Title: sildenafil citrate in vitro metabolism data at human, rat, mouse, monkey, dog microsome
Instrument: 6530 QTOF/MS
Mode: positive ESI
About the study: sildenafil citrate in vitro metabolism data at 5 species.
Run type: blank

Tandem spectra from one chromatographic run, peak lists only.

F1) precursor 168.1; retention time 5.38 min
++ 5-20%: 103.0 / 115.3 / 131.8 / 141.3 / 162.9
+++ 20-50%: 134.9 / 140.0
++++ 50-100%: 103.0 / 109.0 / 142.9

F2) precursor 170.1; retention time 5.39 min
++ 5-20%: 103.0 / 103.9 / 106.1 / 107.9 / 116.0 / 128.6 / 165.7 / 166.9
+++ 20-50%: 132.9
++++ 50-100%: 102.9

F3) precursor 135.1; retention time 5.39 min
++ 5-20%: 100.9 / 106.5 / 106.6 / 107.1 / 113.4
+++ 20-50%: 104.1
++++ 50-100%: 102.9 / 121.1

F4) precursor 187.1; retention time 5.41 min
+++ 20-50%: 102.0 / 129.0 / 132.0 / 134.9 / 158.9
++++ 50-100%: 102.9 / 104.0 / 130.9 / 144.9 / 160.9

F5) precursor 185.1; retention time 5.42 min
++ 5-20%: 102.0 / 103.0 / 105.0 / 105.1 / 118.9 / 121.0 / 128.9
+++ 20-50%: 133.0
++++ 50-100%: 101.0 / 102.9

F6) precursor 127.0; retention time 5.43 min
++ 5-20%: 101.0 / 101.9 / 103.0 / 103.1 / 113.4 / 118.2 / 123.0 / 127.1
++++ 50-100%: 102.9

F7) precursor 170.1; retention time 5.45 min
++ 5-20%: 106.5 / 116.6 / 132.2 / 133.7 / 170.5
+++ 20-50%: 101.0 / 151.9
++++ 50-100%: 118.9 / 140.9 / 142.9

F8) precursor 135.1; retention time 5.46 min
++ 5-20%: 106.1 / 125.8 / 130.4 / 131.6
+++ 20-50%: 101.0 / 126.9
++++ 50-100%: 102.9 / 103.9 / 120.1

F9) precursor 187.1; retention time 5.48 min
+++ 20-50%: 101.0 / 103.4 / 120.9 / 131.0 / 141.0 / 142.9 / 144.9
++++ 50-100%: 102.9 / 120.1 / 124.9

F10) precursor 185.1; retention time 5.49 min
+++ 20-50%: 112.1 / 119.0 / 122.9 / 127.9 / 130.0 / 140.9
++++ 50-100%: 101.0 / 102.9 / 121.0 / 166.9

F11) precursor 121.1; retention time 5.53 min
+ 0-5%: 103.9 / 104.2 / 106.8 / 115.6 / 117.0 / 121.1
++ 5-20%: 107.8
+++ 20-50%: 102.9
++++ 50-100%: 106.1

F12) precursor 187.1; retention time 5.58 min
++ 5-20%: 103.2 / 105.5 / 129.0 / 141.6
+++ 20-50%: 104.0 / 111.0 / 142.9
++++ 50-100%: 101.0 / 102.9 / 115.1

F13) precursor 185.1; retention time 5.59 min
+++ 20-50%: 102.9 / 104.9 / 121.0 / 126.9 / 146.9
++++ 50-100%: 101.0 / 106.9 / 107.0 / 142.9 / 144.0

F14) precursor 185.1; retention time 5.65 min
++ 5-20%: 120.0 / 121.0 / 125.0 / 131.0 / 160.9
+++ 20-50%: 101.0 / 105.0 / 122.9 / 143.9
++++ 50-100%: 102.9

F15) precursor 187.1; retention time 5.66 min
++ 5-20%: 105.0 / 128.9
+++ 20-50%: 103.0 / 104.0 / 106.0 / 122.0 / 122.9 / 136.1 / 143.0
++++ 50-100%: 101.0

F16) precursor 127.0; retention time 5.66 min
++ 5-20%: 103.2 / 108.7 / 111.9 / 115.7 / 116.6 / 117.9
+++ 20-50%: 103.0
++++ 50-100%: 123.0

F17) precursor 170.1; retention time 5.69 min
++ 5-20%: 103.0 / 103.6 / 125.3 / 130.5 / 142.9
+++ 20-50%: 118.9 / 126.9 / 133.0
++++ 50-100%: 103.0 / 142.8

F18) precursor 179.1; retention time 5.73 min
++ 5-20%: 152.1
+++ 20-50%: 102.0 / 103.1 / 120.9 / 130.9 / 144.9 / 148.9
++++ 50-100%: 101.0 / 102.9 / 103.0

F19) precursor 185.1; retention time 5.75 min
++ 5-20%: 101.5 / 109.0 / 129.1 / 139.2 / 161.9 / 184.9
+++ 20-50%: 101.0 / 104.9 / 126.9
++++ 50-100%: 102.9

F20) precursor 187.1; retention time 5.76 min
+++ 20-50%: 102.0 / 102.9 / 103.0 / 103.9 / 107.0 / 122.9 / 133.8 / 140.9 / 144.9
++++ 50-100%: 101.0

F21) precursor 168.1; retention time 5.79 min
++ 5-20%: 107.1 / 123.0 / 128.1 / 140.1 / 149.9 / 166.1
+++ 20-50%: 105.0 / 124.9 / 162.9
++++ 50-100%: 102.9

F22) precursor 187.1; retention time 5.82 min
++ 5-20%: 120.9
+++ 20-50%: 107.9 / 113.0 / 115.0 / 131.0 / 143.0 / 154.9 / 180.9
++++ 50-100%: 101.0 / 102.9

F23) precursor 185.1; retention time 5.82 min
+++ 20-50%: 101.0 / 103.9 / 113.0 / 121.0 / 144.0
++++ 50-100%: 102.9 / 118.9 / 123.0 / 126.9 / 128.9

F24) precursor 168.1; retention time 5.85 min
++ 5-20%: 103.1 / 103.8 / 106.0 / 107.9
+++ 20-50%: 107.4 / 109.0
++++ 50-100%: 100.9 / 102.9 / 114.1 / 121.0

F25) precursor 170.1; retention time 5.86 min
++ 5-20%: 101.0 / 103.2 / 103.9
+++ 20-50%: 101.0 / 103.4 / 124.9 / 130.0
++++ 50-100%: 103.0 / 105.0 / 116.9

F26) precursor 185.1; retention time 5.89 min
++ 5-20%: 103.0 / 106.9 / 112.0 / 123.0 / 174.9
+++ 20-50%: 102.0 / 121.0 / 127.9
++++ 50-100%: 101.0 / 102.9

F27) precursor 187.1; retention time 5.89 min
+++ 20-50%: 105.0 / 115.0 / 120.9 / 124.9 / 127.0 / 160.9
++++ 50-100%: 100.9 / 101.0 / 103.0 / 118.9

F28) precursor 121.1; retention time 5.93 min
++ 5-20%: 102.0 / 103.4 / 104.3 / 113.8
+++ 20-50%: 106.1 / 116.5
++++ 50-100%: 102.9

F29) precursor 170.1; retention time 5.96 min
++ 5-20%: 105.0 / 131.0 / 135.1 / 143.1
+++ 20-50%: 104.9 / 111.8
++++ 50-100%: 102.9 / 122.9 / 140.9 / 142.9

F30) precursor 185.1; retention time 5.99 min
++ 5-20%: 104.0 / 115.2 / 123.0
+++ 20-50%: 101.0 / 126.9 / 131.0 / 144.9
++++ 50-100%: 102.9 / 121.0 / 142.9

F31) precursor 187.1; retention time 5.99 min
++ 5-20%: 102.0 / 112.4 / 129.0
+++ 20-50%: 101.0 / 102.9 / 122.0 / 141.9 / 142.9 / 162.9
++++ 50-100%: 123.1

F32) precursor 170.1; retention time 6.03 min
++ 5-20%: 101.0 / 102.3 / 107.0 / 108.0 / 125.3 / 132.9 / 142.9
+++ 20-50%: 104.9 / 113.0
++++ 50-100%: 102.9

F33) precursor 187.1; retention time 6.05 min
++ 5-20%: 103.0 / 103.7 / 105.0 / 113.0
+++ 20-50%: 103.0 / 103.0
++++ 50-100%: 101.0 / 101.0 / 101.0 / 102.9

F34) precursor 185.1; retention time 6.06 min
++ 5-20%: 102.2
+++ 20-50%: 101.0 / 107.0 / 117.0 / 121.0 / 163.9 / 164.9
++++ 50-100%: 101.0 / 102.9 / 122.9

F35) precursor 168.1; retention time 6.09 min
++ 5-20%: 133.7 / 142.6 / 144.3 / 150.8 / 166.3
+++ 20-50%: 102.9 / 105.0 / 137.9 / 162.9
++++ 50-100%: 160.9

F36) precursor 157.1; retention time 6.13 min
++ 5-20%: 109.5 / 109.5 / 128.4 / 139.4 / 142.0
+++ 20-50%: 101.0 / 118.9
++++ 50-100%: 102.9 / 103.9 / 142.1

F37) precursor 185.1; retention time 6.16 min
++ 5-20%: 109.2 / 128.9 / 134.8 / 142.9
+++ 20-50%: 102.9 / 111.0 / 120.9 / 160.9
++++ 50-100%: 101.0 / 115.1

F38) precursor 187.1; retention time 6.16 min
+++ 20-50%: 101.0 / 102.0 / 130.9 / 132.1 / 144.9
++++ 50-100%: 100.9 / 102.9 / 104.9 / 104.9 / 142.9

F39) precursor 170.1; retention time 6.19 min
++ 5-20%: 105.9 / 115.0 / 126.9
+++ 20-50%: 119.0 / 154.3 / 165.9
++++ 50-100%: 101.0 / 102.9 / 103.0 / 132.9

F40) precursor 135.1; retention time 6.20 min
++ 5-20%: 103.4 / 114.0 / 118.0 / 120.1 / 127.9 / 130.4
+++ 20-50%: 102.0 / 105.0
++++ 50-100%: 103.0 / 120.0

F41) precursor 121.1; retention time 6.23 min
+ 0-5%: 101.1 / 115.5
++ 5-20%: 102.9 / 103.3 / 103.4 / 103.4 / 106.3 / 112.9
+++ 20-50%: 107.1
++++ 50-100%: 106.1

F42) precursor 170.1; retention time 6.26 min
++ 5-20%: 125.9 / 126.9 / 134.9
+++ 20-50%: 101.0 / 102.9 / 103.0 / 143.9
++++ 50-100%: 104.0 / 123.0 / 123.9

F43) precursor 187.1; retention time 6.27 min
+++ 20-50%: 104.0 / 104.9 / 109.0 / 121.0 / 130.9 / 133.2 / 140.9
++++ 50-100%: 101.0 / 103.0 / 103.0

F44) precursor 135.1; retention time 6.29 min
++ 5-20%: 109.0 / 123.5 / 124.0 / 131.8
+++ 20-50%: 105.1 / 113.9 / 126.9
++++ 50-100%: 105.0 / 120.1

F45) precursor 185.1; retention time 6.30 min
++ 5-20%: 100.1 / 103.9 / 118.1 / 127.0 / 143.9
+++ 20-50%: 100.8 / 101.0
++++ 50-100%: 102.9 / 122.9 / 126.9

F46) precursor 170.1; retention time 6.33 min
++ 5-20%: 100.6 / 102.8 / 104.9 / 120.4 / 137.5 / 142.9 / 156.1 / 160.9
+++ 20-50%: 136.9
++++ 50-100%: 102.9

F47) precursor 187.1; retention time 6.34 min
++ 5-20%: 103.9 / 112.9 / 123.0 / 144.9
+++ 20-50%: 103.0 / 119.4 / 128.9 / 131.1 / 142.9
++++ 50-100%: 101.0

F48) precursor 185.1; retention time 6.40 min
++ 5-20%: 147.9
+++ 20-50%: 101.0 / 101.0 / 104.0 / 118.5 / 122.9 / 162.9
++++ 50-100%: 102.9 / 110.0 / 166.9

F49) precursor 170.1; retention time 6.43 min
+++ 20-50%: 104.9 / 106.1 / 109.0 / 109.6 / 150.1 / 156.7 / 158.1
++++ 50-100%: 102.9 / 127.9 / 129.0

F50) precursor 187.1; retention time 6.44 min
++ 5-20%: 105.0 / 126.9
+++ 20-50%: 100.3 / 101.0 / 107.0 / 139.2 / 172.1
++++ 50-100%: 104.0 / 104.9 / 109.0

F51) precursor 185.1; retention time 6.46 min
+++ 20-50%: 101.0 / 102.9 / 121.0 / 128.9 / 133.0 / 135.0
++++ 50-100%: 100.0 / 115.9 / 142.9 / 144.9

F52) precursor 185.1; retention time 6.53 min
++ 5-20%: 102.9 / 103.0 / 129.1 / 142.9 / 153.0
+++ 20-50%: 103.9 / 124.9 / 141.9 / 182.9
++++ 50-100%: 101.0

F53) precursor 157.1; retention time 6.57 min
++ 5-20%: 101.6 / 102.9 / 116.9 / 128.8 / 139.6
++++ 50-100%: 118.0 / 122.9

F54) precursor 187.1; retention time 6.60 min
++ 5-20%: 103.0 / 103.1 / 129.0 / 132.0 / 144.9
+++ 20-50%: 101.0 / 105.0 / 122.9 / 160.9
++++ 50-100%: 101.0

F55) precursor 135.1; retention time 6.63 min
++ 5-20%: 106.1 / 112.1 / 113.6 / 124.9 / 131.9 / 133.1
++++ 50-100%: 102.9

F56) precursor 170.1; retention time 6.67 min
++ 5-20%: 101.0 / 117.2 / 136.9 / 142.6 / 148.1
+++ 20-50%: 104.9 / 124.9 / 126.9 / 132.0
++++ 50-100%: 102.9

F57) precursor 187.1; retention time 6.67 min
++ 5-20%: 103.0 / 103.0 / 131.0 / 134.6 / 162.9
+++ 20-50%: 102.5 / 133.0 / 141.9 / 145.9
++++ 50-100%: 101.0

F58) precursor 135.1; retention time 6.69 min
++ 5-20%: 104.9 / 106.7 / 109.2 / 118.6 / 132.3
+++ 20-50%: 120.1
++++ 50-100%: 102.9 / 107.0 / 121.1

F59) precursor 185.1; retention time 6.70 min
+++ 20-50%: 101.0 / 103.0 / 116.9 / 123.0 / 130.9 / 133.0 / 142.0 / 142.9
++++ 50-100%: 101.0 / 102.9

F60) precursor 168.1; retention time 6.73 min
++ 5-20%: 102.4 / 109.6 / 116.9 / 132.0 / 133.2 / 142.4
+++ 20-50%: 145.9
++++ 50-100%: 101.0 / 108.1 / 133.0

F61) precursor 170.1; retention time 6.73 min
++ 5-20%: 100.8 / 117.3 / 130.0 / 135.2 / 160.4
+++ 20-50%: 101.9 / 103.0
++++ 50-100%: 104.9 / 106.0 / 156.1

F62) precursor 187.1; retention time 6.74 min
++ 5-20%: 115.1 / 160.9
+++ 20-50%: 101.0 / 102.9 / 104.0 / 113.0 / 123.0 / 128.9 / 141.9
++++ 50-100%: 101.0

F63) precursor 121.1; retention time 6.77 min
+ 0-5%: 104.8
++ 5-20%: 103.2 / 103.9
+++ 20-50%: 118.1
++++ 50-100%: 106.1 / 107.1 / 121.1

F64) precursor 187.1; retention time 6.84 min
+++ 20-50%: 102.0 / 103.9 / 104.9 / 121.0 / 127.9 / 129.9 / 142.9
++++ 50-100%: 101.0 / 101.0 / 103.0

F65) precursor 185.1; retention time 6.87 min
++ 5-20%: 128.9 / 130.3 / 172.7
+++ 20-50%: 101.0 / 107.7 / 122.9 / 126.9 / 127.9 / 141.1
++++ 50-100%: 103.0

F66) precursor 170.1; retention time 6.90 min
++ 5-20%: 102.3 / 104.9 / 106.0 / 110.7 / 121.0 / 130.0 / 130.2 / 143.9
+++ 20-50%: 101.0
++++ 50-100%: 102.9

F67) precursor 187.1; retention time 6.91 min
++ 5-20%: 160.9
+++ 20-50%: 101.0 / 104.1 / 114.0 / 116.9 / 119.0 / 126.9 / 146.9
++++ 50-100%: 102.9 / 122.9

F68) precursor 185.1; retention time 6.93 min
++ 5-20%: 104.0 / 105.0 / 124.9 / 139.0 / 176.9
+++ 20-50%: 102.0 / 102.9 / 126.9 / 131.0
++++ 50-100%: 101.0

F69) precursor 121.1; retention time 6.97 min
++ 5-20%: 105.2 / 107.8 / 109.1
+++ 20-50%: 102.9 / 106.1 / 121.1
++++ 50-100%: 107.1

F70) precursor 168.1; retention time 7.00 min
++ 5-20%: 106.0 / 106.1
+++ 20-50%: 101.0 / 104.0 / 104.0 / 105.0 / 115.1 / 152.9
++++ 50-100%: 107.1 / 118.9

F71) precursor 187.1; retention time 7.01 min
++ 5-20%: 104.3 / 132.9
+++ 20-50%: 105.0 / 107.0 / 140.9 / 144.0 / 147.1
++++ 50-100%: 101.0 / 102.9 / 133.0

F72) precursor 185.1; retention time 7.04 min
+++ 20-50%: 102.0 / 116.1 / 121.0 / 127.0 / 127.2 / 131.0 / 140.9 / 184.9
++++ 50-100%: 102.9 / 142.9

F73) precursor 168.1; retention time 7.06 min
+++ 20-50%: 103.9 / 107.9 / 116.4 / 122.8 / 123.0 / 123.5 / 129.3 / 146.3
++++ 50-100%: 101.0 / 103.0

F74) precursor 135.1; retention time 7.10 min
++ 5-20%: 100.4 / 113.6 / 113.8 / 120.2 / 120.9 / 122.0 / 132.8
+++ 20-50%: 123.9
++++ 50-100%: 119.0 / 120.1

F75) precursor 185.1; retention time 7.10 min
+++ 20-50%: 101.0 / 102.9 / 103.9 / 105.0 / 120.9 / 123.1 / 128.9 / 129.0 / 130.1
++++ 50-100%: 101.0

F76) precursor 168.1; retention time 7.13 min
++ 5-20%: 140.9
+++ 20-50%: 115.0 / 120.0 / 121.0 / 140.2 / 144.8 / 166.1
++++ 50-100%: 102.0 / 104.9 / 128.0

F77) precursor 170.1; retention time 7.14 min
++ 5-20%: 104.9 / 133.0 / 146.9
+++ 20-50%: 124.9 / 130.0 / 142.9 / 157.1 / 162.9
++++ 50-100%: 101.0 / 102.9

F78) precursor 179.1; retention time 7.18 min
++ 5-20%: 102.0 / 102.9 / 105.1 / 113.0 / 133.9 / 137.0 / 142.9 / 179.1
+++ 20-50%: 103.0
++++ 50-100%: 101.0

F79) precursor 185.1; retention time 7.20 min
++ 5-20%: 100.7 / 130.0
+++ 20-50%: 101.0 / 103.9 / 105.0 / 127.0 / 128.1 / 131.0 / 160.9
++++ 50-100%: 101.0

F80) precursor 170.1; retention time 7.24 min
++ 5-20%: 104.9 / 112.0 / 125.9 / 138.9 / 144.8 / 147.7
+++ 20-50%: 111.0 / 150.2
++++ 50-100%: 102.9 / 132.9

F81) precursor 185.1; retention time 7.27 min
++ 5-20%: 104.0 / 105.0 / 125.9
+++ 20-50%: 121.0 / 128.9 / 180.9
++++ 50-100%: 101.0 / 103.0 / 135.0 / 171.1

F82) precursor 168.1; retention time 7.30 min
++ 5-20%: 102.0 / 105.0 / 133.9 / 141.0 / 160.9
+++ 20-50%: 109.0 / 114.9
++++ 50-100%: 102.9 / 104.9 / 111.9

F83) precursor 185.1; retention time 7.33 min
++ 5-20%: 101.2 / 121.0
+++ 20-50%: 106.0 / 115.0 / 142.9 / 144.0
++++ 50-100%: 101.0 / 102.9 / 103.0 / 124.9

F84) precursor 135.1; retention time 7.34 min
++ 5-20%: 109.2 / 112.7 / 113.1
+++ 20-50%: 105.1 / 107.1 / 108.1
++++ 50-100%: 103.0

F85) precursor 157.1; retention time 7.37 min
++ 5-20%: 103.0 / 103.1 / 110.8 / 111.5 / 114.8 / 134.9 / 153.9 / 154.9
++++ 50-100%: 103.0 / 104.9

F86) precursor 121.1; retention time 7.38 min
++ 5-20%: 101.0 / 102.9 / 107.1 / 107.3 / 113.1
+++ 20-50%: 121.1
++++ 50-100%: 106.1

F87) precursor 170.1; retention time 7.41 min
++ 5-20%: 100.2 / 101.1 / 120.1
+++ 20-50%: 103.0 / 123.0 / 140.9 / 142.9 / 143.9
++++ 50-100%: 101.0 / 104.9

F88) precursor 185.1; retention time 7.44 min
++ 5-20%: 109.0 / 120.9 / 126.0 / 144.1
+++ 20-50%: 128.0 / 131.9 / 140.9
++++ 50-100%: 101.0 / 102.9 / 126.9

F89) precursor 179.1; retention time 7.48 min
++ 5-20%: 102.0 / 103.0 / 103.9 / 104.0 / 108.0 / 111.0 / 121.0 / 160.9
+++ 20-50%: 103.0
++++ 50-100%: 101.0

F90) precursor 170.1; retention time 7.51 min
++ 5-20%: 105.0 / 110.9 / 111.1 / 159.6
+++ 20-50%: 104.0 / 115.0 / 129.0 / 130.0
++++ 50-100%: 103.0 / 134.9

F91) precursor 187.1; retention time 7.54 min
++ 5-20%: 103.0 / 104.9 / 106.9 / 122.9 / 143.9 / 172.1
+++ 20-50%: 129.0 / 131.2 / 164.9
++++ 50-100%: 101.0

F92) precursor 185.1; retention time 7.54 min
++ 5-20%: 154.9
+++ 20-50%: 102.0 / 104.9 / 121.0 / 125.9 / 127.9 / 132.9
++++ 50-100%: 101.0 / 110.9 / 123.0

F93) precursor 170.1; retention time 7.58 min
+++ 20-50%: 101.0 / 102.0 / 111.0 / 131.0 / 143.9 / 144.9 / 159.9
++++ 50-100%: 102.9 / 105.0 / 142.9

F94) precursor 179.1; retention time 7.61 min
+ 0-5%: 103.8 / 164.9
++ 5-20%: 101.0 / 102.9 / 104.0 / 104.9 / 113.0 / 163.4
+++ 20-50%: 103.0
++++ 50-100%: 101.0

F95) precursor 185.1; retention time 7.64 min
++ 5-20%: 118.9 / 143.9 / 144.9 / 145.0 / 172.1
+++ 20-50%: 122.9 / 127.0 / 162.9
++++ 50-100%: 101.0 / 102.9

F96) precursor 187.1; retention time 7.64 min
++ 5-20%: 103.0 / 117.0 / 119.0 / 160.9
+++ 20-50%: 102.0 / 104.0 / 129.0 / 146.9 / 163.9
++++ 50-100%: 101.0

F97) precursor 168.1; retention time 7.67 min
++ 5-20%: 103.0 / 109.2 / 123.0 / 126.0 / 135.3 / 146.8
+++ 20-50%: 162.9
++++ 50-100%: 101.0 / 102.9 / 125.0

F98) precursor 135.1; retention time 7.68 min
++ 5-20%: 101.9 / 113.1 / 115.5 / 120.3 / 131.9
+++ 20-50%: 102.0
++++ 50-100%: 101.0 / 101.0 / 103.1 / 115.1

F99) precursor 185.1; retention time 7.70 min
++ 5-20%: 103.0 / 126.9
+++ 20-50%: 115.1 / 127.2 / 144.0 / 155.1
++++ 50-100%: 101.0 / 103.0 / 127.0 / 130.2

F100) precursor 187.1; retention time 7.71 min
++ 5-20%: 129.0
+++ 20-50%: 101.0 / 102.0 / 102.0 / 104.9 / 105.8 / 124.0 / 141.9
++++ 50-100%: 102.1 / 144.1
